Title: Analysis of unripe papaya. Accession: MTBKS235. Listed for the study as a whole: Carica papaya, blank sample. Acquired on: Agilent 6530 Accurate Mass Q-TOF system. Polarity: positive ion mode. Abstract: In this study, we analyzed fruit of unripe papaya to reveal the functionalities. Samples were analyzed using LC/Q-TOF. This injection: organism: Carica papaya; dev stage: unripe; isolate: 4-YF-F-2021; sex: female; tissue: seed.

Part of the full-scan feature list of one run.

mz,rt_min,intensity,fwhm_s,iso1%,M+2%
319.148,2.12,5.4e3,8,-,-
293.166,2.13,4.0e3,6,28,-
127.035,2.15,6.1e3,5,-,-
242.085,2.15,7.7e3,4,-,-
224.077,2.16,5.4e3,8,-,-
249.042,2.16,4.0e3,3,22,-
193.070,2.16,8.9e3,6,-,-
296.132,2.17,1.7e4,9,16,-
150.076,2.17,1.3e4,5,-,-
256.080,2.17,7.3e3,5,19,-
129.054,2.17,4.8e3,6,-,-
189.038,2.18,5.1e3,10,-,-
174.076,2.19,2.0e4,4,-,-
305.133,2.20,2.2e4,5,17,-
242.087,2.20,8.9e3,7,14,-
309.127,2.20,6.1e3,5,-,-
205.117,2.20,4.1e3,4,-,-
147.077,2.21,2.2e4,3,14,-
266.126,2.21,6.9e3,2,-,-
360.154,2.21,5.7e3,2,-,-
224.080,2.21,5.4e3,5,-,-
306.140,2.21,4.1e3,2,-,-
263.017,2.22,7.8e3,4,-,-
127.032,2.23,4.5e3,5,-,-
141.958,2.23,7.8e3,12,-,-
110.009,2.25,5.6e3,11,-,-
158.967,2.26,4.5e3,9,-,-
136.061,2.27,8.7e4,4,8,-
249.071,2.28,2.4e4,5,-,-
189.123,2.28,4.6e3,7,-,-
152.056,2.29,2.7e4,3,11,-
502.116,2.29,1.4e4,3,23,15
408.100,2.29,7.3e3,4,-,-
391.072,2.29,5.9e3,4,-,-
246.143,2.29,3.8e3,4,-,-
126.056,2.29,3.7e3,4,-,-
280.139,2.31,1.6e5,5,12,3
216.123,2.31,1.6e4,4,-,-
408.194,2.31,3.8e3,3,-,-
73.085,2.31,5.2e3,4,-,-
219.132,2.31,5.0e3,3,-,-
264.101,2.31,4.8e3,1,-,-
250.127,2.31,4.5e3,5,-,-
262.128,2.31,4.6e4,5,-,-
174.112,2.31,1.7e4,3,-,-
242.136,2.31,5.8e3,4,-,-
210.061,2.31,4.8e3,2,-,-
218.137,2.31,4.4e3,4,-,-
118.086,2.32,2.8e5,4,6,1
130.088,2.32,1.4e4,4,-,-
212.127,2.32,5.1e3,3,-,-
238.092,2.32,3.8e3,4,-,-
72.081,2.32,9.9e4,4,-,-
263.089,2.32,3.9e4,4,-,-
177.039,2.32,2.2e4,3,9,-
240.073,2.32,5.6e3,4,-,-
141.018,2.33,9.0e3,3,-,-
264.096,2.33,5.5e3,3,-,-
342.139,2.33,6.8e3,6,-,-
229.973,2.36,1.2e4,7,-,-
321.961,2.37,1.6e4,11,-,-
425.039,2.37,8.3e3,4,-,-
291.019,2.37,4.0e4,13,-,-
306.997,2.37,7.7e3,14,-,-
277.971,2.37,5.7e3,3,-,-
441.018,2.37,5.1e3,8,-,-
256.126,2.38,8.4e3,2,-,-
123.011,2.38,8.7e3,14,-,-
292.021,2.38,8.8e3,13,-,-
281.144,2.38,4.8e3,1,-,-
322.968,2.39,1.2e4,7,-,-
388.990,2.41,3.8e3,5,-,-
154.004,2.41,9.3e3,13,-,-
425.041,2.41,8.8e3,3,-,-
146.015,2.41,5.8e3,12,-,-
131.000,2.42,7.0e3,12,-,-
309.124,2.42,4.7e3,2,-,-
281.140,2.42,3.9e3,6,-,-
256.128,2.43,1.4e4,5,-,-
263.090,2.43,9.1e3,1,-,-
277.971,2.43,5.1e3,7,-,-
293.015,2.44,1.2e4,13,-,-
130.050,2.45,1.3e4,12,-,-
309.119,2.45,4.7e3,3,-,-
222.059,2.45,5.6e3,3,-,-
203.005,2.46,4.1e3,7,-,-
256.125,2.47,1.3e4,2,18,-
322.967,2.47,1.1e4,3,-,-
172.976,2.47,5.1e3,18,-,-
425.040,2.48,7.9e3,5,-,-
247.127,2.48,4.3e3,5,-,-
263.086,2.50,9.7e3,7,-,-
441.019,2.50,4.7e3,5,-,-
309.125,2.50,4.3e3,6,-,-
189.122,2.50,5.5e3,7,-,-
222.060,2.51,4.4e3,1,-,-
152.019,2.52,4.8e3,17,-,-
198.024,2.52,5.3e3,18,-,-
203.004,2.53,5.1e3,4,-,-
127.072,2.57,6.2e3,35,-,-
203.006,2.58,4.7e3,2,-,-
203.002,2.58,5.3e3,4,-,-
922.010,2.65,5.9e4,1,19,-
308.091,2.67,2.1e4,8,-,-
256.127,2.68,1.2e4,13,14,-
222.061,2.68,4.7e3,10,-,-
922.010,2.69,2.2e4,1,-,-
151.036,2.69,4.2e3,10,-,-
312.111,2.72,5.4e3,14,-,-
123.055,2.73,8.2e3,6,9,-
922.010,2.77,2.4e4,1,20,-
200.128,2.77,1.8e4,15,-,-
158.966,2.77,6.0e3,24,-,-
150.058,2.81,1.5e4,9,-,-
133.060,2.83,4.0e3,10,-,-
922.010,2.88,9.6e3,2,19,-
226.144,2.89,1.4e5,7,13,-
210.061,2.89,7.7e3,8,-,-
129.019,2.89,5.7e3,8,-,-
127.027,2.90,4.5e3,24,-,-
229.154,2.91,1.2e4,5,-,-
175.023,2.92,4.0e3,7,-,-
314.095,2.92,5.4e3,3,24,-
135.043,2.93,4.8e3,2,-,-
218.138,2.93,3.8e3,4,-,-
245.076,2.94,4.4e3,3,-,-
130.049,2.94,2.5e5,3,6,1
268.103,2.94,3.6e4,4,16,-
259.092,2.94,1.8e4,3,-,-
84.045,2.94,1.2e4,3,-,-
113.034,2.94,7.7e3,4,10,11
198.026,2.94,4.4e3,2,-,-
147.074,2.94,4.0e3,5,-,-
202.143,2.94,1.5e5,4,-,-
182.080,2.94,1.4e5,4,-,-
165.053,2.94,2.8e4,3,-,-
284.098,2.94,2.6e4,4,15,-
136.073,2.94,2.3e4,4,11,-
344.131,2.94,1.9e4,4,20,-
241.153,2.94,1.4e4,4,16,-
289.055,2.94,8.1e3,4,16,-
219.133,2.94,6.0e3,4,-,-
213.123,2.94,5.6e3,4,-,-
326.124,2.94,3.9e3,4,-,-
381.183,2.94,3.7e3,4,-,-
269.156,2.95,6.2e3,4,-,-
203.146,2.96,1.7e4,4,-,-
152.057,2.96,1.6e4,2,-,-
183.083,2.96,1.5e4,4,13,8
123.043,2.96,6.7e3,3,-,-
229.972,2.96,4.2e3,4,-,-
233.147,2.96,4.1e3,4,-,-
294.154,2.96,1.3e5,4,15,3
276.143,2.96,3.2e4,5,17,-
176.092,2.96,1.1e4,4,-,-
87.100,3.00,4.4e3,5,-,-
189.123,3.01,3.8e3,4,13,-
132.102,3.01,3.4e5,4,6,1
86.097,3.01,7.4e4,4,-,-
288.202,3.03,3.9e3,4,-,-
229.156,3.12,9.6e3,4,18,-
229.158,3.13,9.0e3,6,20,-
228.158,3.14,3.4e4,5,-,-
86.096,3.26,5.8e4,5,7,-
132.101,3.26,3.0e5,5,7,-
342.138,3.27,4.9e3,7,-,-
922.010,3.36,1.3e4,1,21,-
228.159,3.38,2.0e4,6,18,-
184.060,3.39,5.5e3,6,-,-
127.024,3.39,5.1e3,28,-,-
304.137,3.59,2.8e4,7,-,-
107.049,3.59,8.3e3,7,-,-
325.066,3.60,5.5e3,9,20,-
305.140,3.60,5.1e3,6,-,-
270.131,3.90,9.8e3,10,21,-
116.069,3.94,5.4e3,7,11,-
328.136,4.86,5.7e3,33,21,-
369.063,4.99,4.6e3,13,-,-
139.038,5.00,5.9e3,13,-,-
228.157,5.32,7.3e3,14,-,-
166.085,5.54,1.1e5,11,11,-
120.080,5.55,3.5e4,11,10,-
220.116,6.61,4.6e3,13,-,-
135.091,7.65,1.3e4,14,11,-
84.959,7.92,4.1e3,355,-,-
125.985,8.33,4.1e3,357,-,-
314.103,9.00,4.4e3,19,-,-
473.050,9.01,9.0e3,26,-,-
331.101,9.02,9.4e3,20,-,-
433.026,9.02,6.8e3,22,-,-
91.054,9.02,8.8e3,22,-,-
170.043,9.04,9.9e3,21,-,-
448.001,9.04,8.6e3,27,-,-
168.046,9.05,2.0e5,21,-,-
330.098,9.05,5.4e4,21,-,-
332.098,9.05,4.1e3,17,-,-
169.049,9.06,2.0e4,21,-,-
410.054,9.06,6.4e3,20,20,17
383.009,9.07,4.1e3,25,-,-
134.059,9.07,5.7e3,18,-,-
761.115,9.07,5.3e3,17,-,-
858.096,9.08,4.5e3,18,-,-
490.065,9.09,7.4e3,28,-,-
432.024,9.10,2.1e4,28,-,-
434.022,9.11,6.0e3,22,-,-
922.010,9.31,2.7e4,1,21,-
434.025,9.31,4.1e3,9,27,-
158.964,11.20,6.7e3,314,-,-
922.010,11.24,3.9e4,1,18,-
121.051,11.24,3.8e3,1,-,-
149.952,11.32,3.7e3,252,-,-
127.023,11.41,7.6e3,269,-,-
110.008,11.43,1.3e4,362,-,-
125.985,11.58,4.3e3,413,-,-
141.957,11.66,1.2e4,259,-,-
84.959,12.00,4.5e3,415,-,-
127.071,12.03,8.5e3,495,-,-
922.010,12.91,3.5e4,1,-,-
169.042,13.58,4.9e3,7,-,-
337.086,13.59,4.7e3,6,21,-
333.135,13.59,7.5e3,6,-,-
315.105,13.60,1.5e4,7,18,-
332.131,13.61,4.5e4,7,-,-
298.094,13.66,1.8e4,7,-,-
205.095,13.80,3.6e4,7,-,-
188.069,13.80,2.0e4,7,15,-
206.098,13.81,4.8e3,7,-,-
284.074,14.18,6.3e3,6,17,-
151.034,14.19,6.6e3,342,-,-
371.215,14.28,5.8e3,5,-,-
231.169,14.28,4.5e3,6,19,-
418.241,14.35,9.7e4,7,21,4
347.150,14.75,4.8e3,5,22,-
351.100,14.76,4.6e3,5,-,-
346.147,14.77,2.6e4,5,-,-
221.127,14.79,5.9e3,6,17,-
922.010,14.95,4.3e4,1,19,-
121.051,14.95,4.9e3,1,-,-
307.082,15.02,6.4e3,5,-,-
130.158,15.20,1.2e4,5,-,-
272.183,15.22,4.4e3,4,-,-
254.173,15.33,4.3e3,5,17,-
158.963,15.57,4.2e3,66,-,-
344.225,15.68,3.8e3,11,23,-
376.098,15.76,3.9e3,9,-,-
256.189,15.83,1.5e5,6,16,2
208.131,15.87,4.1e3,5,-,-
388.250,16.13,6.6e3,6,21,-
322.119,16.27,4.0e3,4,-,-
151.036,16.30,1.2e4,9,25,-
301.064,16.31,4.2e3,7,-,-
142.031,16.32,5.7e3,7,-,-
105.033,16.32,9.1e3,6,-,-
123.043,16.32,3.9e3,5,-,-
238.069,16.32,6.7e5,6,12,2
220.058,16.32,3.3e4,6,13,-
257.065,16.32,6.0e3,2,-,-
750.138,16.32,5.5e3,4,-,-
159.543,16.32,5.2e3,7,-,-
529.048,16.32,4.5e3,5,-,-
260.051,16.33,2.9e4,4,16,-
497.104,16.33,2.2e4,4,36,18
734.161,16.33,1.0e4,4,58,34
276.023,16.33,8.8e3,5,14,12
249.054,16.33,6.7e3,5,-,-
306.043,16.34,4.7e3,8,-,-
513.077,16.34,4.6e3,5,-,-
88.039,16.34,9.1e3,6,6,-
393.075,16.34,3.7e3,6,32,27
116.033,16.34,5.6e3,5,-,-
257.061,16.34,5.6e3,1,-,-
194.080,16.36,6.1e3,7,-,-
508.125,16.40,5.8e3,5,24,14
328.209,16.47,1.6e4,7,40,-
137.078,16.52,4.9e3,5,-,-
136.074,16.54,5.1e4,6,-,-
432.276,16.54,7.1e3,5,26,-
246.177,16.70,6.5e3,5,33,-
291.086,16.74,3.9e3,4,-,-
141.957,16.76,5.7e3,457,-,-
292.079,16.86,4.4e3,5,18,-
476.302,16.88,5.1e3,5,24,-
266.173,17.01,1.8e4,5,43,-
531.338,17.01,1.3e4,5,39,7
246.176,17.04,1.9e4,9,36,-
491.344,17.06,1.5e4,7,33,8
252.085,17.10,9.6e3,4,19,-
491.344,17.22,1.0e5,5,30,6
246.176,17.23,9.6e4,5,34,-
237.171,17.30,5.7e3,5,-,-
473.334,17.30,3.9e3,5,-,-
237.169,17.31,5.5e3,3,28,-
247.183,17.36,2.2e4,9,32,-
492.347,17.42,5.4e3,5,-,-
246.176,17.43,1.5e4,5,32,-
229.173,17.44,3.8e3,5,34,-
407.288,17.44,5.7e3,5,29,-
238.179,17.45,1.8e6,5,32,-
475.350,17.45,9.6e5,7,33,6
537.270,17.45,4.1e3,5,41,56
220.167,17.46,8.5e3,5,18,-
192.064,17.47,4.8e3,4,13,-
407.287,17.61,3.8e3,5,-,-
238.179,17.61,9.4e5,5,33,-
475.349,17.61,9.0e5,6,33,5
220.167,17.61,4.9e3,5,-,-
239.683,17.62,7.0e3,5,-,-
252.156,17.71,5.6e3,4,-,-
476.352,17.81,6.2e4,5,18,2
329.114,18.14,5.0e3,4,26,-
232.116,18.15,4.5e3,4,-,-
245.168,18.17,1.5e4,5,34,-
501.364,18.21,6.1e3,4,37,10
251.186,18.21,1.1e4,5,31,-
183.183,18.26,7.9e3,5,14,-
168.047,18.26,6.1e3,6,-,-
477.365,18.37,2.4e4,4,32,7
239.186,18.37,2.4e4,4,34,-
251.185,18.37,6.2e3,5,24,-
457.117,18.62,5.9e4,4,22,13
252.084,18.79,3.0e4,5,14,-
182.188,18.83,1.1e4,11,-,-
503.380,18.94,4.8e3,5,-,-
252.194,18.95,1.4e4,5,31,-
503.379,19.10,4.8e3,5,34,-
252.194,19.10,8.9e3,6,-,-
149.043,19.24,4.6e3,121,-,-
922.010,19.25,3.2e4,1,-,-
266.103,19.31,3.8e3,4,-,-
180.157,19.56,5.5e3,18,-,-
101.095,19.59,5.0e3,18,-,-
107.070,19.62,2.4e4,19,-,-
346.075,19.62,4.6e3,6,28,12
89.059,19.62,1.0e4,19,-,-
163.131,19.63,1.0e5,19,10,-
241.202,19.79,4.1e3,3,-,-
241.200,19.81,4.1e3,5,36,-
207.157,20.14,7.4e3,8,-,-
127.071,20.26,9.0e3,397,-,-
183.076,20.44,5.0e3,5,-,-
171.147,21.05,6.7e3,15,-,-
186.220,21.09,8.5e3,7,-,-
922.010,21.65,3.3e4,2,18,3
121.051,21.65,4.1e3,1,-,-
188.199,22.05,8.3e3,5,15,-
175.095,22.08,4.3e3,11,-,-
143.069,22.10,4.8e3,11,-,-
246.240,22.49,4.9e3,5,-,-
244.189,22.90,9.1e3,5,-,-
226.178,22.90,5.0e3,5,-,-
492.328,22.90,4.1e3,4,-,-
191.162,23.50,1.4e4,6,14,-
59.050,23.50,4.8e3,6,-,-
115.111,23.51,4.7e3,6,-,-
261.108,23.56,4.6e3,8,-,-
163.074,23.58,1.2e4,7,13,-
115.075,23.73,4.6e3,6,11,-
221.136,23.74,4.3e3,6,-,-
262.111,23.93,3.9e3,5,-,-
270.167,23.95,4.0e3,15,23,-
262.111,24.04,4.2e3,8,-,-
163.074,24.05,7.3e4,13,12,-
261.107,24.06,2.6e4,14,-,-
922.010,24.14,1.7e4,2,19,5
277.082,24.27,1.1e4,10,-,-
239.126,24.29,2.5e5,7,13,2
163.074,24.29,2.0e5,7,10,1
261.108,24.29,5.8e4,9,15,-
59.050,24.29,2.2e4,7,4,-
270.168,24.30,9.9e3,11,-,-
117.090,24.30,2.9e4,7,-,-
256.153,24.30,3.8e3,6,-,-
123.043,24.31,4.0e3,8,-,-
222.168,24.42,7.9e3,7,17,-
87.044,24.42,1.4e4,7,5,-
205.141,24.43,3.5e4,7,11,-
163.128,24.45,5.9e3,42,-,-
228.194,24.77,2.7e4,16,-,-
274.272,24.79,4.3e4,4,19,2
229.197,24.79,5.0e3,14,-,-
230.246,24.91,6.9e3,5,-,-
237.111,24.98,5.7e3,8,-,-
922.010,25.13,1.5e4,1,20,-
163.130,25.18,4.9e3,217,13,-
261.108,25.19,4.9e3,55,-,-
223.062,25.33,4.3e3,5,-,-
158.152,25.36,1.8e4,6,13,-
237.110,25.36,1.9e4,7,-,-
115.075,25.37,1.2e4,6,9,-
254.137,25.37,4.5e3,6,-,-
272.255,25.37,4.2e3,6,20,-
249.203,25.47,5.7e3,9,-,-
489.328,25.50,3.7e3,5,36,-
219.185,25.55,4.9e3,6,-,-
127.060,26.05,7.3e3,2,-,-
109.998,26.05,6.7e3,2,-,-
446.234,26.11,6.2e3,6,-,-
513.242,26.11,8.0e3,8,-,-
121.064,26.11,7.6e3,6,-,-
432.231,26.11,4.6e3,7,-,-
